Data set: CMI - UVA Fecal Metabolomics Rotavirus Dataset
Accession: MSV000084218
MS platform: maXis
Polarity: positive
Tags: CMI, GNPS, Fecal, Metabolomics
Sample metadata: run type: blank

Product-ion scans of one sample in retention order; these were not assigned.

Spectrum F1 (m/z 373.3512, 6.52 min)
77.0057/272; 85.0401/111; 87.0224/117; 91.0556/123; 117.0718/360; 121.0709/123; 131.0918/114; 136.0443/117; 161.1041/164; 232.1068/123; 243.1015/114; 247.2177/158; 268.8824/111; 271.1314/158; 281.2500/133; 285.0159/171; 313.2954/164; 331.3068/999; 349.2811/111; 355.0798/168; 359.2843/130; 368.2867/174

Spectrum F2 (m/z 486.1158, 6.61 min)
80.0549/66; 130.9798/66; 132.1019/61; 151.0415/61; 154.0950/65; 191.0015/111; 211.0052/100; 225.0341/79; 225.0619/182; 226.0626/118; 227.0369/74; 249.7979/61; 284.0493/63; 285.0250/82; 286.9816/63; 301.0649/121; 302.0604/103; 351.2611/66; 360.9700/73; 385.2484/68; 395.7607/92; 486.1173/999

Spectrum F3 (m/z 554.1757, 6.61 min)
89.0583/297; 151.0252/212; 207.0387/217; 208.0359/221; 209.0119/420; 223.0669/957; 225.0472/923; 226.0427/297; 227.0360/269; 248.9961/226; 253.0260/207; 267.0011/405; 268.9780/221; 282.0505/212; 285.0162/547; 299.0607/594; 355.0746/999; 356.0650/363; 371.1010/707; 372.1053/269; 373.0939/372; 512.0448/212

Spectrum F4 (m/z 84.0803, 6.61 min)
84.0452/496; 84.0817/999

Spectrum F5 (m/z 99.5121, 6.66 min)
78.9989/294; 79.0185/233; 81.0654/61; 87.0049/233; 87.8652/101; 87.9794/125; 88.0042/999; 88.0252/405; 89.0038/175; 90.9701/115; 92.9866/101; 96.0069/95; 97.0080/793; 98.0072/506

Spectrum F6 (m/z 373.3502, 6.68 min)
75.0260/143; 77.0050/254; 79.0198/135; 85.0461/172; 95.0169/239; 111.0605/111; 111.1177/180; 113.0756/98; 123.0785/87; 139.9880/95; 162.0929/119; 168.9709/95; 186.9964/93; 195.1099/111; 212.9925/106; 255.2117/93; 285.8015/93; 313.2949/249; 314.2877/119; 331.2541/90; 331.3050/999; 340.1766/125

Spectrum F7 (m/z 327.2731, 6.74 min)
77.0038/670; 95.0171/406; 103.0191/132; 123.1144/128; 145.0831/124; 147.0901/102; 148.9592/106; 149.0681/143; 152.9668/113; 157.0842/117; 157.1057/117; 168.0745/121; 176.8821/110; 183.1043/220; 200.0811/132; 241.2036/124; 261.8953/102; 279.2401/168; 285.0167/124; 302.8620/201; 325.0927/143; 327.2725/999

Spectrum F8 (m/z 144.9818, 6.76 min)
84.9263/55; 84.9601/120; 86.0581/130; 103.9501/106; 115.9856/72; 118.0621/120; 121.9667/999; 123.9379/76; 131.9586/120; 143.0721/45; 144.9832/86

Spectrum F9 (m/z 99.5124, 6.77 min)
78.9997/115; 81.0308/48; 87.0062/173; 88.0044/644; 88.0256/160; 89.0020/208; 94.0299/61; 96.0120/45; 97.0100/999; 98.0073/221

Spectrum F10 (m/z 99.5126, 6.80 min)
79.0004/50; 81.0680/49; 81.9609/32; 87.0026/132; 88.0050/521; 88.0232/126; 89.0027/159; 90.0091/55; 96.0090/215; 97.0090/999; 98.0064/406

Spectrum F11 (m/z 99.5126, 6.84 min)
79.0008/221; 80.9395/67; 82.0671/73; 82.8957/49; 82.9952/49; 87.0038/125; 88.0048/557; 90.9454/51; 92.9482/60; 93.0372/60; 96.0084/151; 97.0091/999; 97.0341/52; 98.0064/169

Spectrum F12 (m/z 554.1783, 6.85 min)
77.0082/176; 98.1061/176; 115.9630/211; 194.0769/180; 207.0416/198; 209.0124/541; 223.0651/911; 225.0456/999; 226.0495/357; 228.0433/198; 265.0202/357; 266.9896/185; 283.0303/238; 285.0198/449; 297.0878/282; 299.0655/414; 299.3155/229; 338.2202/189; 355.0715/700; 356.0674/185; 371.1080/365; 551.5248/229

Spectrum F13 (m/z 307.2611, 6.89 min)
82.9427/117; 132.0897/131; 141.0530/87; 151.1121/121; 153.0076/141; 155.9364/84; 171.0120/97; 205.8769/94; 206.0565/90; 223.1215/107; 235.1308/137; 236.8751/131; 239.1155/77; 247.0133/77; 263.0638/137; 276.8774/171; 290.9030/67; 291.2730/101; 305.1647/127; 305.2166/87; 305.2430/101; 307.2606/999

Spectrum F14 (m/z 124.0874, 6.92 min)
79.0559/58; 81.0674/66; 84.9583/58; 95.0468/61; 97.0750/59; 101.0097/98; 105.0325/54; 105.9339/49; 107.0120/44; 112.0388/73; 116.9721/54; 124.0896/999

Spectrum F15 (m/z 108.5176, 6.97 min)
78.9979/164; 87.0031/198; 88.0033/999; 89.0022/198; 90.0147/215; 96.0092/638; 97.0063/948; 98.0076/215; 104.0183/169; 105.0144/220; 106.0008/198; 106.0143/751; 107.0138/660

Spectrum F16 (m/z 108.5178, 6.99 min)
76.9324/145; 88.0040/999; 89.0049/253; 92.9479/104; 93.0567/158; 96.0097/732; 96.1323/307; 97.0109/172; 98.0046/520; 100.0140/583; 106.0152/560; 107.0145/208

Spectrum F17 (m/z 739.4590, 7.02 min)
80.0568/122; 86.1053/122; 89.0598/457; 102.0654/411; 124.0792/190; 125.1312/129; 129.0787/299; 157.0975/177; 176.0391/348; 177.1143/216; 247.0797/207; 248.0772/165; 294.1692/131; 360.1668/216; 451.3575/126; 551.4985/195; 565.5296/367; 566.5140/139; 715.8926/231; 736.4857/199; 737.4886/131; 739.4581/999

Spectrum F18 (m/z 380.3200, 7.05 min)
77.0053/317; 82.9473/169; 94.0324/999; 95.0148/543; 103.0118/143; 113.1301/161; 121.0274/161; 140.0655/143; 165.0897/209; 204.1181/174; 209.9623/143; 228.0186/139; 235.8952/148; 279.0110/139; 311.2714/517; 321.1275/174; 326.2309/169; 329.2855/417; 330.2851/161; 358.9409/139; 365.2557/161; 368.2924/195

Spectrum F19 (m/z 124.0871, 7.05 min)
79.0524/135; 83.0601/262; 93.9510/139; 95.0814/131; 97.0783/85; 108.0426/131; 124.0849/999

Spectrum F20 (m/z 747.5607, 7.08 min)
94.0802/83; 113.0629/58; 124.0826/119; 133.0852/158; 143.0173/116; 145.0100/52; 152.0058/71; 155.1032/58; 157.0398/56; 174.0618/54; 195.0058/56; 210.1176/52; 300.2268/51; 383.1656/77; 384.6620/79; 385.1784/54; 385.2775/999; 386.2809/306; 428.9140/51; 483.9711/52; 618.6422/52; 745.4959/51

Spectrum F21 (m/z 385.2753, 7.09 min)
85.1049/82; 95.0868/69; 98.9860/69; 121.0587/71; 123.0372/74; 143.0146/999; 149.1340/67; 167.0467/74; 181.0890/65; 187.1059/69; 199.0780/156; 203.8551/76; 205.8596/69; 302.9547/121; 304.8637/73; 305.2412/67; 308.8337/73; 325.1643/76; 325.2137/65; 342.8623/89; 383.2804/104; 385.2734/307

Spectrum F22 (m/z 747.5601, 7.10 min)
101.0694/45; 102.0684/42; 114.9563/40; 133.0018/66; 133.0860/106; 134.0911/72; 143.0155/185; 143.1216/40; 144.0197/43; 146.0905/61; 181.0839/42; 195.9990/40; 199.0771/64; 210.1237/44; 213.1238/68; 243.1564/46; 385.2737/999; 386.2830/190; 387.2809/72; 576.5245/59; 577.5295/80; 745.5106/43

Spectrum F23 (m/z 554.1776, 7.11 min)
92.0294/129; 95.0135/207; 115.9644/214; 209.0111/165; 223.0652/700; 224.0624/272; 225.0450/999; 247.9369/163; 268.9876/154; 281.0522/212; 285.0129/321; 286.0070/134; 287.0091/152; 298.0838/154; 299.0624/412; 300.0569/181; 355.0702/758; 356.0709/384; 357.0642/265; 371.1013/555; 372.1011/350; 373.0953/232

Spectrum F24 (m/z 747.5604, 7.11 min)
89.0613/127; 124.0843/137; 127.1462/63; 132.9946/95; 133.0850/93; 137.1315/64; 140.9878/79; 143.0132/346; 171.0989/69; 195.0109/68; 196.0118/77; 208.1022/93; 232.1291/61; 241.1297/80; 329.3097/72; 385.1869/71; 385.2762/999; 386.2756/154; 408.7144/66; 492.9800/69; 576.5121/64; 744.5482/127

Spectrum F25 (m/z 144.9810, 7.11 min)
85.0278/179; 99.0408/146; 100.1097/179; 102.0523/146; 103.9140/137; 103.9584/174; 117.9621/349; 118.9582/52; 121.9665/999; 122.9678/146; 123.9654/278; 126.1296/151; 127.1081/151; 129.1243/127; 131.9619/221; 144.9815/221

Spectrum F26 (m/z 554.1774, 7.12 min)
167.0551/208; 191.0013/360; 207.0337/244; 208.0317/138; 223.0624/603; 225.0467/439; 226.0468/294; 227.0437/352; 265.0156/135; 267.0009/338; 268.9996/154; 281.0536/253; 285.0105/343; 297.0794/290; 299.0601/999; 355.0715/992; 356.0717/174; 371.1003/603; 372.0953/135; 373.0977/323; 374.0802/142; 551.5124/227

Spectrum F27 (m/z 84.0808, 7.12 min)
83.0855/190; 84.0459/648; 84.0814/999

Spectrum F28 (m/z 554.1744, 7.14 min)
190.9999/133; 207.0334/184; 223.0628/714; 224.0667/458; 225.0467/957; 226.0487/133; 227.0288/161; 250.9706/128; 267.0027/151; 268.9813/141; 281.0511/197; 285.0090/325; 297.0846/157; 299.0621/474; 300.0606/238; 355.0691/999; 356.0722/190; 357.0719/302; 371.1019/702; 372.1035/325; 373.0932/148; 385.2588/151

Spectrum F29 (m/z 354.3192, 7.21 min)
77.0057/291; 86.1055/130; 95.0120/278; 101.0410/121; 103.0601/167; 115.0835/121; 115.9618/136; 117.0697/275; 129.0751/155; 131.0876/455; 132.0960/176; 147.0812/297; 149.0961/127; 184.1344/139; 190.0612/127; 210.1241/161; 227.1234/127; 278.2582/133; 285.0099/127; 313.2945/504; 331.3045/999; 332.3058/260

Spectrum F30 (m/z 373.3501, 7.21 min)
75.0252/130; 77.0060/71; 92.0552/64; 95.0164/190; 95.0894/73; 96.0313/69; 113.1233/73; 117.0744/125; 129.0690/87; 133.9710/61; 142.9780/63; 147.0906/94; 204.8958/71; 243.0159/73; 251.9659/73; 285.0137/101; 313.2975/137; 331.3029/999; 332.3076/150; 349.3190/173; 356.0751/110; 357.0734/81

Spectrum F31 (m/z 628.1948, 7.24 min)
102.0661/142; 177.1078/207; 207.0316/233; 223.0670/686; 224.0680/414; 225.0428/536; 250.9722/150; 268.9830/233; 285.0135/391; 297.0842/282; 299.0634/683; 355.0727/999; 356.0794/370; 357.0704/160; 359.0278/292; 365.8311/184; 371.1062/706; 372.1033/254; 373.0815/194; 374.1070/155; 429.0886/259; 445.1122/280

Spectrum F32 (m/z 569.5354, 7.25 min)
75.0270/98; 77.0042/51; 89.0425/67; 99.0640/52; 109.1030/31; 111.1172/54; 125.0959/48; 130.0943/33; 133.0777/35; 137.0570/38; 140.8977/37; 235.1002/36; 257.1740/43; 285.1779/34; 313.2893/33; 326.1845/42; 327.2069/48; 525.4017/54; 566.3286/35; 567.3675/47; 567.4662/38; 569.5356/999

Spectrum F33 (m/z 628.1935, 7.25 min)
79.0556/158; 91.0568/247; 167.0593/233; 171.0167/380; 180.0778/165; 191.0051/272; 205.0219/211; 207.0329/523; 223.0648/999; 224.0645/190; 225.0438/727; 268.0169/172; 281.0514/179; 285.0082/498; 299.0617/698; 355.0714/616; 355.7034/179; 356.0710/315; 357.0702/304; 371.1037/612; 373.1073/233; 429.0874/508

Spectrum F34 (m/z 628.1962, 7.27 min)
91.0583/286; 193.0009/223; 223.0624/689; 225.0457/539; 228.0223/236; 268.9790/210; 271.8481/180; 281.0583/206; 282.0558/200; 285.0120/450; 286.0167/360; 297.0853/203; 299.0618/569; 300.0602/340; 355.0686/473; 356.0720/240; 371.1007/999; 372.1039/336; 373.0848/373; 429.0837/340; 445.1249/363; 447.1307/186

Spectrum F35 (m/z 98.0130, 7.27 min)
77.9988/954; 87.0027/999; 88.0042/908; 96.0085/999

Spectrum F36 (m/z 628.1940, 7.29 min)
149.0437/155; 167.0540/170; 222.9340/210; 225.0451/365; 226.0432/257; 227.0202/161; 248.9921/164; 268.0063/155; 268.9745/161; 281.0458/167; 285.0107/473; 286.0093/186; 299.0642/312; 300.0629/297; 326.8123/164; 355.0733/758; 356.0625/288; 371.1007/999; 372.1054/408; 373.1017/195; 374.1088/167; 583.4709/164

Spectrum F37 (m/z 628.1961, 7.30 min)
91.0568/205; 147.0625/113; 167.0576/246; 192.9813/131; 207.0327/144; 223.0641/999; 225.0421/440; 285.0129/357; 286.0115/220; 297.0608/126; 299.0605/372; 300.0603/205; 303.0179/178; 324.9940/129; 355.0128/134; 355.0670/566; 356.0835/160; 357.0717/194; 359.0294/362; 371.1005/343; 373.0944/260; 399.1880/144

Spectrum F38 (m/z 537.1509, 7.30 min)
91.0561/270; 191.0002/128; 207.0297/256; 209.0130/153; 223.0649/799; 224.0661/219; 225.0456/942; 248.9913/122; 267.0024/326; 268.9806/273; 281.0522/166; 283.0333/136; 285.0113/519; 287.0090/143; 297.0869/145; 299.0602/758; 300.0662/305; 355.0692/999; 356.0677/347; 357.0757/247; 371.0991/571; 372.1003/243

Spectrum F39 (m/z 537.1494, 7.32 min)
167.0570/160; 191.0040/318; 207.0341/443; 208.0327/169; 223.0640/819; 224.0636/154; 225.0415/549; 227.0241/198; 267.0032/371; 268.9776/169; 281.0529/154; 285.0122/323; 286.0211/160; 299.0653/531; 300.0627/286; 355.0714/999; 356.0714/399; 357.0611/200; 358.0732/138; 371.1019/381; 372.0943/183; 373.0905/235

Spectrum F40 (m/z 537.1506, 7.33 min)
91.0562/162; 167.0547/105; 191.0016/120; 207.0335/82; 223.0663/517; 224.0691/158; 225.0423/608; 227.0384/163; 267.0011/291; 268.9812/130; 281.0541/154; 284.0324/101; 285.0109/677; 299.0628/485; 300.0561/91; 301.0645/97; 303.0193/90; 355.0715/999; 356.0699/385; 357.0670/195; 371.1057/408; 372.1024/124

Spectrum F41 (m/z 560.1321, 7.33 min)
208.0318/178; 209.0266/199; 210.0283/160; 211.0084/173; 223.0631/270; 224.0651/255; 225.0463/388; 226.0476/185; 227.0417/595; 228.0408/225; 286.0279/158; 299.0652/178; 300.0659/192; 301.0633/263; 356.0666/151; 357.0708/461; 358.0709/274; 359.0652/201; 372.0975/148; 373.0994/230; 374.0963/311; 560.1316/999

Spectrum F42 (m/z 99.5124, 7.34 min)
79.0018/128; 79.9972/105; 82.0660/141; 83.9374/52; 83.9962/65; 87.0060/58; 88.0029/659; 89.0007/105; 96.0106/224; 97.0097/999; 98.0067/494

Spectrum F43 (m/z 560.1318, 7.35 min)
89.0603/87; 91.0570/86; 224.0664/164; 225.0503/238; 226.0626/113; 227.0412/324; 228.0385/111; 249.9917/82; 268.9998/139; 287.0065/128; 299.0641/110; 300.0668/155; 301.0767/150; 302.0582/152; 356.0730/270; 357.0695/181; 358.0670/275; 372.1057/151; 374.1016/213; 376.0803/93; 403.2372/83; 560.1334/999

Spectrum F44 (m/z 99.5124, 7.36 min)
78.9977/139; 82.0560/41; 84.0442/39; 87.0047/92; 87.0704/46; 88.0047/502; 89.0017/224; 94.0251/47; 97.0097/999; 98.0061/247

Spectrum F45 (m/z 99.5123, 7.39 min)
78.9969/75; 79.9967/79; 83.9967/38; 87.0068/70; 88.0041/331; 89.0010/38; 91.0054/33; 96.0061/42; 97.0092/999; 97.0916/35; 97.9541/33; 98.0071/288

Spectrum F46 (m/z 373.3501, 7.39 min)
75.0260/65; 77.0048/93; 80.9381/62; 95.0171/173; 97.0575/69; 101.0454/71; 117.0719/117; 118.9468/60; 120.0117/80; 129.1015/60; 131.0904/180; 139.0804/63; 147.0853/122; 239.1348/77; 258.0684/65; 270.9644/65; 313.3052/113; 314.3018/187; 331.3031/999; 332.3032/394; 349.3109/230; 368.7902/63

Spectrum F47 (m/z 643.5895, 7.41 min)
97.0624/113; 109.0990/267; 115.9603/110; 121.0177/523; 135.0036/120; 137.0073/424; 153.0056/352; 155.0203/243; 171.0140/510; 185.8859/123; 200.0100/116; 202.0719/120; 301.0611/110; 314.2874/130; 328.1427/120; 391.3070/719; 392.3086/236; 393.3137/113; 491.2776/137; 510.8918/110; 535.6381/116; 643.5826/999

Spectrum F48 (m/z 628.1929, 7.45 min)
85.0349/185; 113.0981/140; 121.0322/181; 149.0551/185; 207.0334/192; 223.0667/226; 225.0440/999; 227.0255/243; 267.0018/346; 268.9823/250; 281.0558/373; 297.0772/185; 299.0624/287; 301.8983/140; 355.0689/705; 356.0848/144; 357.0549/250; 359.0248/144; 371.1042/520; 372.1031/263; 445.1291/140; 626.4875/215

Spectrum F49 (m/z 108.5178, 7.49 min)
79.0013/188; 86.0063/168; 87.0066/319; 88.0035/516; 97.0097/975; 98.0080/999; 101.0087/217; 105.0141/311; 106.0159/876

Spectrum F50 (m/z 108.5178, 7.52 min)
74.9973/90; 78.9975/70; 87.0038/73; 88.0031/194; 89.0014/459; 95.9015/77; 96.0101/70; 97.0097/999; 97.9544/73; 98.0105/435; 106.0149/292; 107.0130/250

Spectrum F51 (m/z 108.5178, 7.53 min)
79.9973/121; 88.0037/212; 88.0242/114; 96.0099/166; 96.9940/55; 97.0103/429; 98.0136/278; 106.0149/999; 107.0120/202

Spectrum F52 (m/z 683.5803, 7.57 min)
119.0027/109; 129.0784/107; 137.0087/251; 145.0277/112; 153.0055/126; 153.1068/116; 155.0201/144; 155.1001/112; 171.0140/198; 221.0857/177; 239.1088/114; 266.9970/107; 299.0658/137; 353.2883/999; 354.2888/156; 371.0973/126; 391.3028/107; 406.1227/116; 429.0900/140; 643.5900/382; 644.5783/161; 645.5797/107

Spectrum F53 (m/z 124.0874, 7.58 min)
79.0543/80; 84.0569/85; 84.9580/38; 105.9533/42; 110.0112/64; 115.9639/47; 124.0857/999

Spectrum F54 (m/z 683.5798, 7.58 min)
99.0484/145; 121.0107/184; 137.0077/326; 139.0250/149; 153.0076/216; 155.0192/184; 171.0152/400; 175.1210/152; 276.0813/156; 281.0504/177; 283.1007/142; 353.2811/999; 354.2920/191; 355.0769/202; 361.0292/188; 368.2847/266; 391.3087/202; 429.1145/177; 643.5338/244; 643.5882/574; 644.5800/220; 663.1610/149

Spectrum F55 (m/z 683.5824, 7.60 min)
118.9967/146; 121.0125/434; 130.0974/124; 137.0080/297; 153.0024/314; 193.1273/110; 220.9904/115; 223.0615/139; 225.0419/180; 342.0248/97; 353.2886/999; 354.2907/429; 355.0775/110; 367.2733/102; 389.9725/110; 399.2594/119; 429.0940/100; 429.1188/132; 437.1978/134; 463.2536/161; 469.1946/105; 643.5771/409

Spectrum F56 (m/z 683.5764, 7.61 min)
107.0058/54; 118.9972/69; 121.0125/175; 133.0854/55; 137.0095/61; 153.0003/129; 155.0197/121; 167.1136/59; 170.0953/61; 171.0144/226; 225.0485/70; 239.0988/66; 280.1710/55; 351.3323/63; 353.2888/999; 354.2791/82; 355.2779/98; 378.8600/55; 390.7750/58; 600.6638/74; 643.5886/224; 644.5916/191

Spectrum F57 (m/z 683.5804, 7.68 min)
89.0575/74; 111.0829/74; 133.0836/180; 137.0086/150; 155.0192/92; 171.0139/341; 193.0852/74; 213.1084/72; 222.1489/87; 225.0457/92; 267.0089/78; 336.1690/80; 351.1894/80; 353.2846/999; 354.2928/290; 360.0235/87; 368.2956/103; 371.1024/104; 430.0920/94; 597.9564/166; 643.5891/484; 644.5880/332

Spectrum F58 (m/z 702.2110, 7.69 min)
87.0422/297; 137.0092/286; 149.0476/309; 209.0160/286; 223.0663/267; 225.0423/705; 268.9733/259; 285.0128/667; 297.0792/248; 299.0617/728; 355.0723/789; 356.0675/240; 360.0302/286; 371.1066/972; 372.1087/724; 373.0869/290; 429.0954/420; 430.0940/705; 445.1249/427; 579.9836/320; 622.0352/317; 643.5932/999

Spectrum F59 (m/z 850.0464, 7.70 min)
133.0839/130; 175.9863/105; 182.9693/169; 225.0433/191; 243.9357/145; 245.9382/138; 248.9157/112; 285.0117/178; 297.0973/121; 299.0620/171; 299.9222/121; 345.9873/99; 355.0702/255; 357.9560/101; 361.0295/116; 371.1024/241; 409.9520/99; 506.1158/108; 675.9783/237; 808.0002/999; 809.0052/279; 850.0532/261

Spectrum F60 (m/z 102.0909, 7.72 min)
75.9337/36; 79.0103/52; 88.0258/69; 90.0036/70; 91.0026/69; 97.0263/55; 99.0060/105; 100.0045/62; 102.0911/999

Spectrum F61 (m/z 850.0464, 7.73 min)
175.9967/73; 183.9540/74; 223.0661/94; 225.9418/67; 227.9267/130; 245.9406/138; 265.1055/63; 282.0488/95; 285.0116/105; 286.0085/71; 319.9177/69; 355.0694/115; 359.2791/61; 371.1031/136; 431.0867/79; 445.1192/118; 563.9623/63; 580.1904/66; 675.9808/102; 808.0033/999; 809.0027/139; 809.9948/63

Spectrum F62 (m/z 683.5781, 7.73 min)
121.0040/161; 133.0867/165; 137.0087/529; 141.1258/140; 167.0547/207; 171.0158/638; 178.1207/189; 179.0715/168; 235.0273/221; 242.2627/147; 341.0204/154; 353.2864/599; 354.2900/379; 359.0374/168; 371.1167/214; 429.0948/368; 430.0858/305; 437.0102/158; 513.2021/154; 643.5870/999; 644.5971/354; 681.3499/165

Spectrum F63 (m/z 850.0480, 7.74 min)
89.0560/66; 155.0996/72; 176.9828/72; 182.9658/89; 184.0730/97; 212.8116/81; 225.0432/224; 228.9173/70; 245.9382/153; 250.1294/64; 299.0669/196; 355.0729/121; 357.0745/72; 371.1032/219; 372.1049/67; 402.2680/77; 429.0840/77; 675.9743/110; 808.0002/999; 808.9905/305; 809.0452/116; 850.0519/124
